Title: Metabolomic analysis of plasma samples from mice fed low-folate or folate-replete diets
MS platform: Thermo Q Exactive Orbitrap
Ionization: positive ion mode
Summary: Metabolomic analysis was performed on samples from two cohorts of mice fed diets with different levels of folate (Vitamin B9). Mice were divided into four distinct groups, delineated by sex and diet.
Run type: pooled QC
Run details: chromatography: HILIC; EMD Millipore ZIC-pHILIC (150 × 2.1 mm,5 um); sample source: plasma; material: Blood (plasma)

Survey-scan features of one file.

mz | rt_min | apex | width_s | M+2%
209.069 | 6.77 | 5.8e4 | 40 | -
280.121 | 6.77 | 5.5e4 | 14 | -
392.960 | 6.77 | 4.7e4 | 14 | -
253.180 | 6.77 | 4.6e4 | 12 | -
185.117 | 6.77 | 3.8e4 | 10 | -
150.113 | 6.79 | 1.4e5 | 12 | -
244.079 | 6.79 | 8.8e4 | 40 | -
140.959 | 6.79 | 6.3e4 | 18 | -
98.060 | 6.79 | 5.6e4 | 24 | -
122.096 | 6.79 | 5.5e4 | 19 | -
305.134 | 6.81 | 2.5e5 | 17 | -
204.135 | 6.81 | 1.4e5 | 16 | -
462.146 | 6.81 | 7.5e4 | 22 | -
421.173 | 6.81 | 6.7e4 | 52 | -
154.050 | 6.81 | 4.3e4 | 11 | -
277.095 | 6.81 | 4.3e4 | 11 | -
261.121 | 6.83 | 2.1e5 | 37 | -
140.048 | 6.83 | 1.4e5 | 12 | -
286.076 | 6.83 | 8.7e4 | 13 | -
228.134 | 6.83 | 5.7e4 | 37 | -
90.063 | 6.83 | 5.4e4 | 48 | -
303.903 | 6.83 | 4.3e4 | 7 | -
212.174 | 6.85 | 2.4e5 | 17 | -
291.031 | 6.85 | 1.7e5 | 12 | -
113.107 | 6.85 | 8.0e4 | 19 | -
927.462 | 6.85 | 7.3e4 | 10 | -
413.266 | 6.85 | 6.3e4 | 28 | -
152.082 | 6.85 | 5.7e4 | 35 | -
97.076 | 6.85 | 5.6e4 | 45 | -
300.928 | 6.85 | 5.5e4 | 13 | -
106.086 | 6.85 | 4.1e4 | 10 | -
275.164 | 6.87 | 8.1e4 | 66 | -
258.153 | 6.87 | 6.3e4 | 13 | -
141.091 | 6.87 | 6.1e4 | 7 | -
315.158 | 6.87 | 5.2e4 | 35 | -
133.086 | 6.87 | 5.1e4 | 17 | -
110.060 | 6.87 | 4.8e4 | 16 | -
181.086 | 6.87 | 3.7e4 | 12 | -
105.954 | 6.89 | 2.0e5 | 376 | -
99.055 | 6.89 | 1.2e5 | 412 | -
215.103 | 6.89 | 1.2e5 | 150 | -
85.076 | 6.89 | 1.1e5 | 13 | -
114.055 | 6.89 | 9.5e4 | 23 | -
241.999 | 6.89 | 9.2e4 | 11 | -
182.085 | 6.89 | 8.8e4 | 10 | -
176.092 | 6.89 | 8.5e4 | 33 | -
275.103 | 6.89 | 8.3e4 | 39 | -
184.108 | 6.89 | 8.2e4 | 26 | -
231.134 | 6.89 | 8.0e4 | 49 | -
237.170 | 6.89 | 7.1e4 | 41 | -
151.050 | 6.89 | 6.9e4 | 14 | -
397.915 | 6.89 | 6.2e4 | 32 | -
335.158 | 6.89 | 6.0e4 | 30 | -
615.261 | 6.89 | 5.6e4 | 7 | -
328.201 | 6.89 | 5.2e4 | 7 | -
124.076 | 6.89 | 5.1e4 | 14 | -
810.598 | 6.89 | 5.1e4 | 7 | -
235.075 | 6.89 | 3.8e4 | 19 | -
194.886 | 6.91 | 7.8e4 | 143 | -
159.076 | 6.91 | 7.4e4 | 17 | -
167.045 | 6.91 | 6.7e4 | 55 | -
127.106 | 6.91 | 5.9e4 | 24 | -
614.180 | 6.91 | 5.4e4 | 16 | -
290.035 | 6.91 | 5.2e4 | 19 | -
196.170 | 6.91 | 5.1e4 | 5 | -
486.280 | 6.91 | 4.4e4 | 12 | -
184.133 | 6.91 | 3.7e4 | 17 | -
234.918 | 6.93 | 1.2e5 | 49 | -
240.096 | 6.93 | 8.4e4 | 14 | -
188.128 | 6.93 | 8.3e4 | 40 | -
139.075 | 6.93 | 7.8e4 | 19 | -
212.122 | 6.93 | 7.0e4 | 8 | -
203.053 | 6.93 | 5.8e4 | 10 | -
155.082 | 6.93 | 5.6e4 | 42 | -
212.118 | 6.93 | 5.3e4 | 8 | -
186.149 | 6.93 | 5.3e4 | 29 | -
71.085 | 6.93 | 4.9e4 | 6 | -
383.876 | 6.93 | 4.8e4 | 13 | -
131.962 | 6.93 | 4.4e4 | 37 | -
212.011 | 6.95 | 2.8e5 | 19 | -
201.087 | 6.95 | 1.2e5 | 11 | -
119.126 | 6.95 | 8.3e4 | 17 | -
280.139 | 6.95 | 5.9e4 | 13 | -
275.091 | 6.95 | 5.5e4 | 29 | -
199.097 | 6.95 | 4.3e4 | 11 | -
213.123 | 6.97 | 1.9e5 | 217 | -
446.168 | 6.97 | 7.2e4 | 45 | -
318.939 | 6.97 | 5.9e4 | 13 | -
304.248 | 6.97 | 5.7e4 | 11 | -
111.117 | 6.97 | 5.4e4 | 6 | -
74.024 | 6.99 | 9.9e4 | 12 | -
147.080 | 6.99 | 5.4e4 | 16 | -
98.060 | 6.99 | 5.2e4 | 19 | -
254.175 | 6.99 | 4.8e4 | 19 | -
244.133 | 7.01 | 5.9e4 | 19 | -
113.060 | 7.01 | 4.4e4 | 31 | -
198.124 | 7.03 | 9.3e4 | 12 | -
578.274 | 7.03 | 6.8e4 | 52 | -
192.138 | 7.03 | 5.9e4 | 12 | -
186.160 | 7.05 | 2.0e5 | 87 | -
284.134 | 7.05 | 7.6e4 | 12 | -
278.903 | 7.05 | 7.5e4 | 48 | -
222.113 | 7.05 | 5.7e4 | 35 | -
296.051 | 7.05 | 5.5e4 | 12 | -
256.059 | 7.05 | 5.1e4 | 10 | -
927.685 | 7.07 | 1.8e5 | 24 | -
217.155 | 7.07 | 1.3e5 | 12 | -
144.102 | 7.07 | 6.8e4 | 40 | -
135.096 | 7.07 | 6.1e4 | 22 | -
218.936 | 7.07 | 6.1e4 | 26 | -
71.085 | 7.07 | 5.8e4 | 8 | -
153.102 | 7.07 | 4.0e4 | 12 | -
295.129 | 7.09 | 2.6e5 | 17 | -
227.103 | 7.09 | 6.6e4 | 91 | -
166.072 | 7.09 | 6.4e4 | 10 | -
236.082 | 7.09 | 5.7e4 | 23 | -
188.103 | 7.09 | 5.6e4 | 14 | -
232.118 | 7.09 | 4.9e4 | 25 | -
129.102 | 7.11 | 1.8e5 | 13 | -
84.081 | 7.11 | 1.3e5 | 14 | -
257.074 | 7.11 | 1.2e5 | 17 | -
835.018 | 7.11 | 8.2e4 | 12 | -
341.174 | 7.11 | 6.4e4 | 11 | -
182.118 | 7.11 | 6.1e4 | 17 | -
216.123 | 7.11 | 5.5e4 | 30 | -
782.566 | 7.11 | 5.5e4 | 17 | -
116.017 | 7.11 | 5.4e4 | 35 | -
178.107 | 7.13 | 2.3e5 | 12 | -
212.072 | 7.13 | 1.0e5 | 13 | -
195.088 | 7.13 | 9.0e4 | 87 | -
262.148 | 7.13 | 7.7e4 | 8 | -
107.070 | 7.13 | 7.6e4 | 34 | -
277.180 | 7.13 | 6.9e4 | 26 | -
154.098 | 7.13 | 6.1e4 | 12 | -
301.150 | 7.13 | 6.1e4 | 8 | -
410.184 | 7.13 | 6.0e4 | 17 | -
127.087 | 7.13 | 5.7e4 | 19 | -
137.071 | 7.13 | 5.3e4 | 7 | -
192.123 | 7.13 | 5.1e4 | 6 | -
117.066 | 7.13 | 4.8e4 | 28 | -
118.081 | 7.15 | 1.3e5 | 4 | -
209.069 | 7.15 | 7.5e4 | 5 | -
142.123 | 7.15 | 5.1e4 | 18 | -
296.132 | 7.15 | 5.1e4 | 11 | -
124.112 | 7.15 | 5.0e4 | 42 | -
131.090 | 7.17 | 1.8e5 | 16 | -
356.218 | 7.17 | 9.9e4 | 14 | -
177.055 | 7.17 | 7.0e4 | 77 | -
140.071 | 7.17 | 4.7e4 | 19 | -
162.050 | 7.19 | 2.9e5 | 14 | -
927.574 | 7.19 | 2.5e5 | 17 | -
500.296 | 7.19 | 2.0e5 | 13 | -
196.064 | 7.19 | 8.9e4 | 12 | -
74.068 | 7.19 | 8.7e4 | 65 | -
262.091 | 7.19 | 8.2e4 | 16 | -
153.066 | 7.19 | 7.6e4 | 20 | -
236.916 | 7.19 | 7.1e4 | 102 | -
202.043 | 7.19 | 6.9e4 | 12 | -
139.018 | 7.19 | 5.9e4 | 7 | -
166.117 | 7.19 | 5.9e4 | 17 | -
159.113 | 7.21 | 1.4e5 | 14 | -
835.117 | 7.21 | 1.2e5 | 18 | -
212.075 | 7.21 | 1.1e5 | 46 | -
394.189 | 7.21 | 1.0e5 | 22 | -
733.253 | 7.21 | 8.4e4 | 11 | -
123.097 | 7.21 | 8.0e4 | 8 | -
96.081 | 7.21 | 7.3e4 | 16 | -
618.181 | 7.21 | 6.7e4 | 37 | -
171.090 | 7.21 | 6.4e4 | 14 | -
304.175 | 7.21 | 5.8e4 | 14 | -
318.300 | 7.21 | 4.1e4 | 8 | -
283.127 | 7.21 | 3.8e4 | 5 | -
373.138 | 7.23 | 1.2e5 | 11 | -
251.047 | 7.23 | 1.1e5 | 12 | -
760.581 | 7.23 | 7.7e4 | 7 | -
90.055 | 7.23 | 6.2e4 | 18 | -
168.077 | 7.23 | 5.9e4 | 55 | -
927.129 | 7.25 | 2.3e5 | 25 | -
187.108 | 7.25 | 1.2e5 | 37 | -
270.148 | 7.25 | 7.1e4 | 30 | -
290.072 | 7.25 | 5.7e4 | 26 | -
614.181 | 7.25 | 5.0e4 | 8 | -
124.076 | 7.25 | 4.8e4 | 7 | -
190.108 | 7.27 | 1.6e5 | 174 | -
221.074 | 7.27 | 5.9e4 | 14 | -
834.916 | 7.29 | 2.3e5 | 11 | -
227.139 | 7.29 | 1.8e5 | 17 | -
179.064 | 7.29 | 7.4e4 | 61 | -
424.186 | 7.29 | 7.2e4 | 6 | -
96.044 | 7.29 | 5.2e4 | 8 | -
245.113 | 7.29 | 5.1e4 | 31 | -
835.017 | 7.31 | 1.5e5 | 10 | -
968.029 | 7.31 | 9.8e4 | 11 | -
165.088 | 7.31 | 6.2e4 | 49 | -
381.880 | 7.31 | 6.1e4 | 19 | -
181.086 | 7.31 | 5.4e4 | 7 | -
111.117 | 7.31 | 5.0e4 | 18 | -
127.050 | 7.33 | 1.6e5 | 17 | -
173.137 | 7.33 | 1.3e5 | 200 | -
227.103 | 7.33 | 7.8e4 | 10 | -
157.170 | 7.33 | 7.2e4 | 64 | -
175.071 | 7.33 | 7.0e4 | 12 | -
157.083 | 7.33 | 5.6e4 | 29 | -
125.083 | 7.33 | 5.1e4 | 7 | -
71.085 | 7.33 | 4.9e4 | 11 | -
189.074 | 7.35 | 1.5e5 | 10 | -
130.050 | 7.35 | 8.3e4 | 8 | -
167.101 | 7.35 | 6.6e4 | 11 | -
90.055 | 7.35 | 5.2e4 | 5 | -
284.099 | 7.37 | 2.5e5 | 13 | -
306.081 | 7.37 | 2.3e5 | 13 | -
834.416 | 7.37 | 2.0e5 | 7 | -
322.054 | 7.37 | 8.6e4 | 14 | -
759.015 | 7.37 | 6.6e4 | 5 | -
243.134 | 7.37 | 4.3e4 | 11 | -
116.066 | 7.39 | 2.5e5 | 5 | -
504.861 | 7.39 | 5.8e4 | 25 | -
192.138 | 7.39 | 5.3e4 | 19 | -
116.064 | 7.41 | 1.4e5 | 11 | -
834.516 | 7.43 | 3.1e5 | 12 | -
333.172 | 7.43 | 1.5e5 | 17 | -
155.011 | 7.43 | 7.5e4 | 7 | -
251.047 | 7.43 | 6.6e4 | 18 | -
115.075 | 7.43 | 6.4e4 | 12 | -
117.068 | 7.45 | 1.9e5 | 5 | -
926.906 | 7.45 | 1.2e5 | 13 | -
116.057 | 7.45 | 7.2e4 | 11 | -
101.071 | 7.45 | 6.5e4 | 30 | -
248.164 | 7.45 | 5.6e4 | 20 | -
160.035 | 7.47 | 2.4e5 | 10 | -
194.048 | 7.47 | 1.4e5 | 10 | -
100.039 | 7.47 | 9.0e4 | 66 | -
98.060 | 7.47 | 7.9e4 | 14 | -
120.102 | 7.47 | 7.9e4 | 13 | -
127.087 | 7.47 | 5.6e4 | 18 | -
133.086 | 7.47 | 5.3e4 | 13 | -
157.097 | 7.49 | 1.9e5 | 14 | -
498.281 | 7.49 | 1.2e5 | 12 | -
515.987 | 7.49 | 1.2e5 | 47 | -
371.122 | 7.49 | 9.7e4 | 8 | -
221.017 | 7.49 | 9.5e4 | 12 | -
217.118 | 7.49 | 9.1e4 | 25 | -
107.607 | 7.49 | 4.4e4 | 10 | -
117.068 | 7.51 | 2.4e5 | 6 | -
219.019 | 7.51 | 2.2e5 | 11 | -
121.087 | 7.51 | 1.0e5 | 6 | -
96.064 | 7.51 | 1.0e5 | 87 | -
122.089 | 7.51 | 8.9e4 | 10 | -
967.027 | 7.51 | 8.6e4 | 11 | -
220.182 | 7.51 | 7.0e4 | 71 | -
122.120 | 7.51 | 5.5e4 | 6 | -
160.097 | 7.53 | 3.0e5 | 18 | -
969.252 | 7.53 | 2.8e5 | 6 | -
969.363 | 7.53 | 1.9e5 | 14 | -
927.016 | 7.53 | 1.6e5 | 31 | -
116.077 | 7.53 | 1.3e5 | 11 | -
731.239 | 7.53 | 7.2e4 | 12 | -
116.080 | 7.53 | 6.9e4 | 11 | -
126.055 | 7.53 | 6.1e4 | 6 | -
218.936 | 7.53 | 6.1e4 | 12 | -
786.598 | 7.53 | 5.7e4 | 6 | -
157.170 | 7.53 | 5.3e4 | 6 | -
834.415 | 7.55 | 9.4e4 | 6 | -
217.155 | 7.55 | 8.7e4 | 14 | -
228.232 | 7.55 | 7.7e4 | 12 | -
120.056 | 7.55 | 5.1e4 | 26 | -
328.162 | 7.57 | 9.6e4 | 17 | -
224.113 | 7.57 | 6.4e4 | 16 | -
107.620 | 7.57 | 6.0e4 | 17 | -
871.826 | 7.59 | 3.0e5 | 42 | -
126.091 | 7.59 | 1.0e5 | 24 | -
145.979 | 7.59 | 5.8e4 | 19 | -
212.078 | 7.61 | 1.8e5 | 12 | -
871.425 | 7.61 | 1.1e5 | 11 | -
164.067 | 7.61 | 8.1e4 | 42 | -
236.082 | 7.61 | 5.9e4 | 16 | -
167.107 | 7.63 | 6.0e4 | 24 | -
871.625 | 7.65 | 3.0e5 | 10 | -
874.128 | 7.65 | 2.2e5 | 13 | -
968.028 | 7.65 | 2.2e5 | 5 | -
118.065 | 7.65 | 2.0e5 | 16 | -
794.483 | 7.65 | 1.6e5 | 8 | -
175.058 | 7.65 | 1.5e5 | 13 | -
226.107 | 7.65 | 1.2e5 | 6 | -
958.580 | 7.65 | 9.3e4 | 11 | -
113.035 | 7.65 | 7.0e4 | 8 | -
380.173 | 7.65 | 6.8e4 | 20 | -
871.525 | 7.67 | 1.3e5 | 18 | -
91.054 | 7.67 | 1.1e5 | 19 | -
248.027 | 7.67 | 1.0e5 | 13 | -
271.166 | 7.67 | 6.3e4 | 17 | -
223.108 | 7.67 | 6.1e4 | 8 | -
100.039 | 7.67 | 5.7e4 | 18 | -
237.171 | 7.67 | 5.3e4 | 10 | -
143.082 | 7.69 | 2.5e5 | 17 | -
971.142 | 7.69 | 2.3e5 | 26 | -
212.115 | 7.69 | 1.1e5 | 17 | -
393.290 | 7.69 | 9.3e4 | 23 | -
437.133 | 7.69 | 8.3e4 | 7 | -
965.472 | 7.69 | 6.8e4 | 13 | -
84.081 | 7.69 | 6.5e4 | 19 | -
794.390 | 7.71 | 2.9e5 | 28 | -
793.935 | 7.71 | 2.8e5 | 6 | -
156.074 | 7.71 | 2.6e5 | 10 | -
204.063 | 7.71 | 1.7e5 | 10 | -
972.808 | 7.71 | 1.4e5 | 7 | -
121.065 | 7.71 | 1.1e5 | 11 | -
173.081 | 7.71 | 1.1e5 | 16 | -
195.122 | 7.71 | 8.8e4 | 19 | -
144.096 | 7.71 | 8.5e4 | 13 | -
183.102 | 7.71 | 6.8e4 | 10 | -
236.916 | 7.71 | 6.7e4 | 23 | -
191.105 | 7.73 | 2.0e5 | 14 | -
963.469 | 7.73 | 1.0e5 | 11 | -
192.888 | 7.73 | 9.3e4 | 97 | -
260.059 | 7.73 | 6.7e4 | 11 | -
87.044 | 7.73 | 5.7e4 | 8 | -
219.134 | 7.75 | 1.3e5 | 12 | -
137.060 | 7.75 | 9.4e4 | 12 | -
183.078 | 7.75 | 6.8e4 | 7 | -
105.074 | 7.75 | 6.0e4 | 11 | -
71.086 | 7.75 | 5.0e4 | 12 | -
871.726 | 7.77 | 3.1e5 | 19 | -
212.179 | 7.77 | 2.9e5 | 19 | -
871.926 | 7.77 | 2.7e5 | 31 | -
159.157 | 7.77 | 1.5e5 | 22 | -
872.226 | 7.77 | 1.5e5 | 20 | -
792.935 | 7.77 | 1.0e5 | 8 | -
275.091 | 7.77 | 6.3e4 | 32 | -
973.142 | 7.79 | 9.6e4 | 7 | -
154.086 | 7.79 | 9.4e4 | 36 | -
963.807 | 7.79 | 9.1e4 | 11 | -
222.113 | 7.79 | 8.2e4 | 24 | -
252.144 | 7.79 | 7.3e4 | 16 | -
447.160 | 7.79 | 6.7e4 | 20 | -
115.095 | 7.79 | 6.3e4 | 16 | -
133.061 | 7.81 | 8.1e4 | 5 | -
115.050 | 7.81 | 7.5e4 | 10 | -
212.016 | 7.83 | 2.7e5 | 16 | -
972.368 | 7.83 | 1.7e5 | 28 | -
154.044 | 7.83 | 1.4e5 | 205 | -
873.128 | 7.85 | 2.7e5 | 20 | -
872.027 | 7.85 | 2.2e5 | 17 | -
875.729 | 7.85 | 1.9e5 | 10 | -
875.827 | 7.85 | 1.5e5 | 19 | -
366.210 | 7.85 | 9.4e4 | 11 | -
966.693 | 7.87 | 1.8e5 | 8 | -
474.893 | 7.87 | 9.3e4 | 85 | -
161.096 | 7.87 | 8.5e4 | 26 | -
270.148 | 7.87 | 7.4e4 | 12 | -
246.134 | 7.87 | 7.0e4 | 24 | -
874.930 | 7.89 | 2.3e5 | 7 | -
278.903 | 7.89 | 9.6e4 | 65 | -
130.050 | 7.89 | 9.3e4 | 26 | -
231.134 | 7.89 | 8.6e4 | 49 | -
226.107 | 7.89 | 8.4e4 | 28 | -
210.113 | 7.89 | 7.4e4 | 17 | -
252.049 | 7.91 | 2.8e5 | 61 | -
972.477 | 7.91 | 2.0e5 | 17 | -
124.040 | 7.91 | 1.0e5 | 32 | -
161.092 | 7.93 | 2.9e5 | 13 | -
144.066 | 7.93 | 2.2e5 | 16 | -
794.481 | 7.93 | 2.1e5 | 23 | -
212.034 | 7.93 | 2.0e5 | 119 | -
261.121 | 7.93 | 1.9e5 | 41 | -
794.573 | 7.93 | 1.8e5 | 18 | -
406.202 | 7.93 | 9.5e4 | 25 | -
163.110 | 7.95 | 2.2e5 | 12 | -
875.929 | 7.95 | 1.0e5 | 10 | -
871.525 | 7.95 | 8.9e4 | 8 | -
168.077 | 7.95 | 8.3e4 | 6 | -
151.087 | 7.95 | 6.8e4 | 11 | -
235.075 | 7.95 | 6.6e4 | 30 | -
446.168 | 7.97 | 1.3e5 | 53 | -
875.530 | 7.99 | 2.8e5 | 18 | -
304.899 | 7.99 | 1.8e5 | 76 | -
162.168 | 7.99 | 1.7e5 | 10 | -
162.060 | 7.99 | 1.5e5 | 12 | -
524.216 | 7.99 | 6.2e4 | 12 | -
315.082 | 8.01 | 3.1e5 | 12 | -
266.111 | 8.01 | 1.5e5 | 18 | -
793.935 | 8.01 | 1.4e5 | 10 | -
144.993 | 8.01 | 8.4e4 | 28 | -
138.055 | 8.01 | 7.5e4 | 30 | -
251.000 | 8.01 | 6.5e4 | 5 | -
144.102 | 8.03 | 1.2e5 | 14 | -
166.975 | 8.03 | 1.2e5 | 62 | -
100.112 | 8.03 | 7.1e4 | 18 | -
297.160 | 8.03 | 6.2e4 | 8 | -
212.897 | 8.05 | 8.4e4 | 30 | -
147.076 | 8.05 | 7.3e4 | 26 | -
743.741 | 8.07 | 1.9e5 | 17 | -
968.139 | 8.07 | 1.9e5 | 14 | -
137.096 | 8.07 | 8.6e4 | 13 | -
127.050 | 8.07 | 8.1e4 | 12 | -
708.086 | 8.09 | 2.2e5 | 6 | -
674.808 | 8.09 | 2.2e5 | 11 | -
382.877 | 8.09 | 1.9e5 | 50 | -
795.756 | 8.09 | 1.4e5 | 16 | -
236.082 | 8.09 | 1.1e5 | 32 | -
